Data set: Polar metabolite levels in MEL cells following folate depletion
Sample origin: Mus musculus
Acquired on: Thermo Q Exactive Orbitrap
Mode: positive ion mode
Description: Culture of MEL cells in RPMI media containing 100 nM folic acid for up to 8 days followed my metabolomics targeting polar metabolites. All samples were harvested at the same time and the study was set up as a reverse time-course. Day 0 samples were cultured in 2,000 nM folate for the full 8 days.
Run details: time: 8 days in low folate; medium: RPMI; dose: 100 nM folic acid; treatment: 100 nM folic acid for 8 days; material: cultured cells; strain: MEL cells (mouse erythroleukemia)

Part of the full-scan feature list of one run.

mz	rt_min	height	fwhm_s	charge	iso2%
391.052	14.40	6.0e4	26	-	-
219.083	14.42	4.4e5	26	-	-
111.092	14.42	3.8e5	436	-	-
779.335	14.42	1.8e5	4	-	-
144.138	14.42	1.0e5	330	-	-
128.082	14.42	9.3e4	25	-	-
235.057	14.42	8.8e4	22	-	-
539.993	14.42	8.1e4	21	1	-
235.098	14.42	8.0e4	12	-	-
114.055	14.42	7.4e4	38	-	-
90.091	14.42	7.0e4	15	-	-
198.113	14.42	5.7e4	9	-	-
175.111	14.45	7.8e5	9	-	-
138.105	14.45	4.8e5	23	-	-
175.043	14.45	1.0e5	9	-	-
259.075	14.45	6.6e4	7	-	-
184.124	14.47	5.7e5	28	-	-
175.127	14.47	5.5e5	15	-	-
229.091	14.50	5.4e4	7	-	-
175.059	14.52	1.3e5	10	-	-
228.232	14.52	7.2e4	269	-	-
100.112	14.55	6.8e4	262	-	-
91.743	14.55	6.3e4	13	-	-
150.112	14.57	9.0e4	272	-	-
714.392	14.57	7.7e4	6	-	-
933.403	14.60	7.3e4	7	-	-
117.139	14.60	6.2e4	86	-	-
252.163	14.60	2.2e5	20	2	-
227.175	14.62	5.9e4	240	-	-
142.123	14.62	5.8e4	242	-	-
779.425	14.65	1.3e5	7	-	-
212.164	14.65	5.6e4	102	-	-
159.149	14.67	2.6e5	337	-	-
779.609	14.67	1.2e5	7	-	-
198.112	14.67	5.9e4	258	-	-
185.184	14.72	5.6e4	263	-	-
322.910	14.72	5.4e4	118	-	-
182.165	14.75	2.3e5	324	-	-
714.476	14.75	1.1e5	19	-	-
779.336	14.75	6.9e4	6	-	-
